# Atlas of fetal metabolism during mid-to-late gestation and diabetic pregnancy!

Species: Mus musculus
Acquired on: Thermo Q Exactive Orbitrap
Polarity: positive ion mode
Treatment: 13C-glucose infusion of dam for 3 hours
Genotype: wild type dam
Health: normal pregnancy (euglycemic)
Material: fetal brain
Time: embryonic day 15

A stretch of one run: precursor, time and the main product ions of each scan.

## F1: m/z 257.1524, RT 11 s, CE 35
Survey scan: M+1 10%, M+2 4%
194.137 2, 212.095 100

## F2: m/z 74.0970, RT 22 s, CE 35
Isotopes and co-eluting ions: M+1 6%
61.061 1, 61.336 1, 74.097 100

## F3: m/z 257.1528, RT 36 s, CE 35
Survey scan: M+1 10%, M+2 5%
194.119 3, 194.138 5, 212.095 100, 240.143 3

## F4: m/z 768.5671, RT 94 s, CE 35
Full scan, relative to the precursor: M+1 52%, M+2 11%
57.071 5, 184.073 17, 263.046 14, 319.109 61, 375.171 100, 431.234 4

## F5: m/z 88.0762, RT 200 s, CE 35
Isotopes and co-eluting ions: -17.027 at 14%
57.072 13, 67.894 12, 70.066 17, 72.081 100

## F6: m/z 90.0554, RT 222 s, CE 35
51.619 13, 53.368 13, 72.081 100, 90.056 18

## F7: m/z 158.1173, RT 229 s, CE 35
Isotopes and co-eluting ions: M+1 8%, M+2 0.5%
112.076 1, 158.117 100

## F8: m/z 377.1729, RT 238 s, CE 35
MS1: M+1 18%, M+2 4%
212.095 100

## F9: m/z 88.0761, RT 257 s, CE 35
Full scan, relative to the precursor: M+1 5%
58.474 10, 62.147 11, 65.563 13, 72.081 100, 85.638 10

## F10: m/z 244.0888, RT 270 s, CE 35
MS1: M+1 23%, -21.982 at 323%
113.035 100, 125.107 16, 132.066 20, 227.086 15

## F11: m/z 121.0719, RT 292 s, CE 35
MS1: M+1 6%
59.895 12, 61.041 17, 63.045 27, 100.025 98, 118.035 100

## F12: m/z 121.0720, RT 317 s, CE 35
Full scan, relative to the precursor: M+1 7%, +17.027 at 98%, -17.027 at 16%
54.063 10, 55.991 10, 56.953 10, 81.062 12, 82.014 14, 100.025 96, 118.035 100

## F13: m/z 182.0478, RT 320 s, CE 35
86.097 42, 104.108 33, 110.072 99, 125.000 40, 156.078 100

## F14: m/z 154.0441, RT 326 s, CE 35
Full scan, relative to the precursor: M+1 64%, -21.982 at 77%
50.407 11, 58.293 11, 65.483 11, 78.186 12, 95.086 11, 110.071 100, 117.168 12, 133.681 14, 138.731 13, 142.932 13

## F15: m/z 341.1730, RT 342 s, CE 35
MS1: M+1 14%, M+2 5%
212.095 100

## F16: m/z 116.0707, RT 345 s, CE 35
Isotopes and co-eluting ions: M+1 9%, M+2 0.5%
70.066 100, 116.071 46

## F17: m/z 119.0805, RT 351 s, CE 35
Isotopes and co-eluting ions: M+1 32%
71.069 5, 72.072 96, 73.076 100, 119.081 93

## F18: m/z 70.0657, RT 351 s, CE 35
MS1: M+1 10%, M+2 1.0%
68.050 1, 70.066 100

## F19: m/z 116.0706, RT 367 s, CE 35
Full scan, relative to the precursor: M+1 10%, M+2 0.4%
70.066 100, 116.071 46

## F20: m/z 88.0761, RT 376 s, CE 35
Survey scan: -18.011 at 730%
62.549 11, 67.666 12, 72.081 100, 72.130 10, 84.801 13

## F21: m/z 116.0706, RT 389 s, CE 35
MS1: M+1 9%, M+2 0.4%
70.066 100, 116.071 46

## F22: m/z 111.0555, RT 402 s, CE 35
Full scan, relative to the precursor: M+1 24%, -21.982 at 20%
70.066 4, 91.286 4, 95.061 100

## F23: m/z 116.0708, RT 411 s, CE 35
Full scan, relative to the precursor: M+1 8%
70.066 100, 116.071 47

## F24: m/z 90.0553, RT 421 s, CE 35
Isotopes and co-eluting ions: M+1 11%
64.063 4, 72.081 34, 90.055 100

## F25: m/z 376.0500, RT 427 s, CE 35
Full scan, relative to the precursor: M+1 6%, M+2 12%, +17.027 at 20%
126.022 100

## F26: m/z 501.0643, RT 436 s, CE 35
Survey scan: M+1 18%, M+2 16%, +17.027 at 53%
126.022 100, 251.036 4

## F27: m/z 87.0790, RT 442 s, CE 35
53.090 56, 57.546 64, 70.030 100, 70.850 63, 82.055 68

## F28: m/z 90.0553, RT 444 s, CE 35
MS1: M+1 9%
58.043 4, 60.023 4, 72.082 7, 90.055 100

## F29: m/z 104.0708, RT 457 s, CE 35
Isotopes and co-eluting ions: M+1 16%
69.034 19, 86.061 26, 87.023 2, 87.044 100, 104.071 8

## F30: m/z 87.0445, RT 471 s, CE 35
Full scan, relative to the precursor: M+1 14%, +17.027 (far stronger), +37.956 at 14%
69.034 1, 69.053 1, 70.037 27, 87.045 100

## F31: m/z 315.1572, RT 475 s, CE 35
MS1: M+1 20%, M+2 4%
86.097 4, 125.000 2, 184.073 69, 212.095 100

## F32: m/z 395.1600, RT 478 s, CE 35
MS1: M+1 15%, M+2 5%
86.097 4, 125.000 2, 184.073 100

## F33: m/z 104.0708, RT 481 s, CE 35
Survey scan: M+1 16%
69.034 19, 86.061 25, 87.022 2, 87.045 100, 104.071 6

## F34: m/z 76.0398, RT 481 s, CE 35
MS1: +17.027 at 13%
58.066 5, 65.826 4, 76.040 100

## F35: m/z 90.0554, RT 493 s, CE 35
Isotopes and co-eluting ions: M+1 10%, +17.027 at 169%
59.590 10, 70.401 9, 72.081 100, 81.754 10, 90.055 38

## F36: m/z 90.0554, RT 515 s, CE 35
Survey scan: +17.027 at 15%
54.378 15, 72.081 100

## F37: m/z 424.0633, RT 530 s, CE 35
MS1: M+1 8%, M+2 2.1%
142.026 100

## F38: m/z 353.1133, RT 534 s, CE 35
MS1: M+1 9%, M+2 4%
212.095 100

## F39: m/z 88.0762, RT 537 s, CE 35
56.115 12, 58.561 14, 59.300 13, 72.081 100, 82.137 18

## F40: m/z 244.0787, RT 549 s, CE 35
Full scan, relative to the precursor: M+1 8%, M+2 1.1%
203.052 100

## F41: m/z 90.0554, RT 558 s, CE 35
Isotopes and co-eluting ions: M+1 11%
72.081 100, 78.972 19, 90.056 22

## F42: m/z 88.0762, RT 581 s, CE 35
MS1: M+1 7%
51.766 12, 72.081 100, 72.223 15

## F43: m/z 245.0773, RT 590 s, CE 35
125.108 100, 128.071 53, 130.076 57, 151.956 53, 185.058 50

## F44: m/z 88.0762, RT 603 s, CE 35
54.506 10, 58.435 11, 61.627 13, 67.743 12, 71.938 12, 72.081 100, 75.620 14, 83.772 13

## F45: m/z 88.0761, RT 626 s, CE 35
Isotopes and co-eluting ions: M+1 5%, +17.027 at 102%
70.066 16, 72.082 100, 85.078 19

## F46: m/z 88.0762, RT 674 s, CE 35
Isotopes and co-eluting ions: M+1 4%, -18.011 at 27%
54.509 19, 57.714 18, 59.273 21, 72.082 100, 72.561 18, 73.085 44, 73.727 17, 73.964 19

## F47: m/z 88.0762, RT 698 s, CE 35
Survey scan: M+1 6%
57.748 15, 72.081 100, 73.085 31

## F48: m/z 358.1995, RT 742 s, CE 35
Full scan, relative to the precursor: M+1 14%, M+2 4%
212.095 100

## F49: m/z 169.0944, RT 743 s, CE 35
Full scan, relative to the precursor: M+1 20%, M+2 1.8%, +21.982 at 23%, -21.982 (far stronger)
81.071 11, 89.055 10, 151.086 14, 169.095 100

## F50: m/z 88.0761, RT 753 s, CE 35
53.609 12, 53.897 12, 55.242 13, 62.587 15, 70.781 13, 72.081 100, 73.085 28, 78.218 14, 79.140 14, 80.695 13

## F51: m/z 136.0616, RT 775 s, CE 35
91.054 9, 104.023 6, 136.062 100

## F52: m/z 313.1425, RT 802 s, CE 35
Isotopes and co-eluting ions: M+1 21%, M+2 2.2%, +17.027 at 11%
91.055 100, 149.023 37, 176.108 3, 193.135 6, 221.129 2

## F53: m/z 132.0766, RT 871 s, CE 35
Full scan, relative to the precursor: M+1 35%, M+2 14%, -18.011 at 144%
86.061 26, 86.097 35, 90.055 100, 122.884 12, 132.077 87

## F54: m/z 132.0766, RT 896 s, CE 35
86.061 31, 86.097 100, 90.055 58, 132.077 86

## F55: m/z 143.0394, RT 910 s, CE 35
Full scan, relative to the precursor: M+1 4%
97.008 19, 102.013 3, 120.024 100, 124.938 2, 143.040 3

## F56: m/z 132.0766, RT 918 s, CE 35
69.034 31, 86.061 40, 86.097 90, 90.056 88, 95.914 28, 114.055 39, 132.077 100

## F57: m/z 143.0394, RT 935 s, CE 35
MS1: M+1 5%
97.008 16, 98.060 4, 102.014 4, 120.024 100, 143.040 5

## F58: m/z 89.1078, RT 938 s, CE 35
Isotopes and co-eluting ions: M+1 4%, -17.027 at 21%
72.081 100

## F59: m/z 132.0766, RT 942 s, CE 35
50.053 20, 86.097 94, 90.056 78, 132.077 100

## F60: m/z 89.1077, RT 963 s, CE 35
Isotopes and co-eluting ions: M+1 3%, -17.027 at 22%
72.081 100
